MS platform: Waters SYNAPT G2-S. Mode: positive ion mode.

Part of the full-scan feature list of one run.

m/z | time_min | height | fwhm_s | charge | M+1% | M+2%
371.008 | 9.59 | 9.9e3 | 20 | 1 | 27 | 21
426.002 | 9.59 | 2.5e3 | 7 | 2 | 48 | -
407.029 | 9.61 | 1.1e5 | 19 | 1 | 21 | 15
389.019 | 9.61 | 3.8e4 | 20 | 1 | 25 | 19
444.980 | 9.61 | 5.1e3 | 15 | - | - | -
637.002 | 9.61 | 4.9e3 | 12 | 1 | 38 | 23
813.051 | 9.63 | 1.6e4 | 13 | 1 | 50 | 40
301.040 | 9.63 | 1.1e4 | 20 | 1 | 22 | 20
525.011 | 9.63 | 5.4e3 | 11 | 2 | 76 | -
429.499 | 9.63 | 4.4e3 | 11 | - | - | -
526.011 | 9.63 | 4.4e3 | 11 | 2 | 62 | -
239.040 | 9.63 | 4.4e3 | 18 | 1 | 22 | 20
430.499 | 9.63 | 3.1e3 | 11 | 1 | 34 | -
632.008 | 9.63 | 3.0e3 | 8 | 2 | 108 | -
418.014 | 9.63 | 2.6e3 | 13 | 2 | 70 | -
535.996 | 9.63 | 2.5e3 | 9 | - | - | -
322.001 | 9.63 | 2.4e3 | 15 | - | - | -
621.025 | 9.64 | 4.3e4 | 13 | 1 | 38 | 35
428.999 | 9.64 | 3.3e4 | 11 | 1 | 44 | 29
835.022 | 9.64 | 9.7e3 | 10 | 1 | 82 | 76
642.995 | 9.64 | 8.3e3 | 9 | - | - | -
171.014 | 9.64 | 7.6e3 | 32 | - | - | -
643.995 | 9.64 | 6.6e3 | 8 | - | - | -
644.994 | 9.64 | 5.6e3 | 9 | 1 | 42 | 15
169.035 | 9.64 | 4.8e3 | 32 | - | - | -
633.009 | 9.64 | 4.4e3 | 8 | 2 | 64 | -
185.029 | 9.64 | 3.9e3 | 32 | 1 | 22 | -
345.029 | 9.64 | 3.7e3 | 22 | 1 | 30 | -
536.996 | 9.64 | 3.7e3 | 8 | 2 | 65 | -
150.040 | 9.64 | 3.1e3 | 30 | - | - | -
536.496 | 9.64 | 3.0e3 | 8 | - | - | -
740.007 | 9.64 | 2.9e3 | 8 | 2 | 71 | -
141.040 | 9.64 | 2.5e3 | 31 | - | - | -
838.022 | 9.66 | 2.7e3 | 10 | 1 | 46 | 19
215.017 | 9.72 | 3.0e3 | 25 | - | - | -
291.129 | 9.79 | 2.9e3 | 6 | - | - | -
526.975 | 9.84 | 4.3e3 | 30 | - | - | -
194.030 | 9.84 | 3.9e3 | 31 | - | - | -
256.030 | 9.86 | 4.0e3 | 32 | - | - | -
275.025 | 9.88 | 3.9e4 | 32 | 1 | 20 | 15
213.024 | 9.88 | 6.4e3 | 31 | - | - | -
166.035 | 9.88 | 3.7e3 | 31 | - | - | -
114.066 | 9.88 | 2.6e3 | 18 | - | - | -
175.119 | 9.90 | 8.0e3 | 17 | 1 | 9 | -
124.024 | 9.90 | 7.9e3 | 28 | - | - | -
312.979 | 9.90 | 5.4e3 | 26 | 1 | 19 | 18
296.994 | 9.90 | 5.3e3 | 13 | 1 | 32 | 35
276.027 | 10.06 | 2.7e3 | 14 | - | - | -
189.160 | 10.10 | 3.3e4 | 21 | 1 | 10 | -
523.160 | 10.10 | 3.0e3 | 22 | 1 | 36 | 30
331.136 | 10.10 | 2.7e3 | 16 | - | - | -
130.086 | 10.11 | 1.4e4 | 23 | 1 | 8 | -
684.254 | 10.16 | 2.1e4 | 12 | 1 | 24 | 8
325.113 | 10.16 | 1.7e4 | 12 | 1 | 14 | 3
505.175 | 10.16 | 1.6e4 | 12 | 1 | 18 | 5
487.165 | 10.16 | 8.0e3 | 12 | 1 | 22 | 6
689.207 | 10.16 | 5.6e3 | 7 | 1 | 26 | -
163.060 | 10.16 | 5.3e3 | 12 | 1 | 6 | -
705.184 | 10.16 | 4.0e3 | 8 | 1 | 25 | 13
343.123 | 10.16 | 2.4e3 | 12 | - | - | -
309.165 | 10.24 | 1.3e5 | 17 | 1 | 11 | 2
273.144 | 10.24 | 3.1e4 | 16 | 1 | 13 | 1
291.155 | 10.24 | 2.9e4 | 17 | 1 | 13 | 2
225.123 | 10.24 | 2.9e4 | 16 | 1 | 12 | 2
128.071 | 10.24 | 6.2e3 | 18 | - | - | -
319.161 | 10.26 | 3.9e3 | 17 | 1 | 20 | -
255.134 | 10.26 | 3.5e3 | 15 | 1 | 10 | -
246.181 | 10.40 | 5.5e3 | 18 | - | - | -
151.626 | 10.47 | 3.0e4 | 19 | 2 | 16 | -
243.170 | 10.47 | 9.2e3 | 17 | - | - | -
302.243 | 10.47 | 4.3e3 | 18 | 1 | 19 | -
175.144 | 10.57 | 1.0e4 | 22 | 1 | 10 | -
357.249 | 10.57 | 7.8e3 | 18 | 1 | 23 | 4
188.176 | 10.57 | 5.8e3 | 31 | 1 | 14 | -
360.362 | 10.80 | 3.1e3 | 109 | - | - | -
297.144 | 11.34 | 9.2e4 | 80 | 1 | 13 | 2
206.152 | 11.34 | 3.0e3 | 21 | 1 | 5 | -
254.102 | 11.35 | 3.7e3 | 67 | - | - | -
846.306 | 11.39 | 5.8e3 | 8 | 1 | 27 | -
226.107 | 11.42 | 4.3e3 | 99 | 1 | 18 | -
471.217 | 11.46 | 3.8e3 | 16 | - | - | -
627.199 | 11.64 | 2.7e3 | 13 | 1 | 28 | -
297.144 | 13.84 | 7.6e4 | 18 | 1 | 13 | -
226.107 | 13.87 | 4.0e3 | 26 | 1 | 13 | -
100.076 | 13.89 | 2.4e3 | 38 | - | - | -
171.149 | 13.91 | 5.1e3 | 40 | 1 | 14 | -
188.176 | 13.93 | 5.4e3 | 41 | - | - | -
143.030 | 17.67 | 2.9e3 | 168 | - | - | -
124.024 | 18.10 | 9.6e3 | 117 | - | - | -
142.035 | 18.10 | 2.8e3 | 82 | - | - | -
225.009 | 18.19 | 4.1e3 | 85 | - | - | -
240.987 | 18.24 | 7.1e3 | 126 | - | - | -
256.964 | 20.16 | 8.4e3 | 161 | 1 | 8 | -
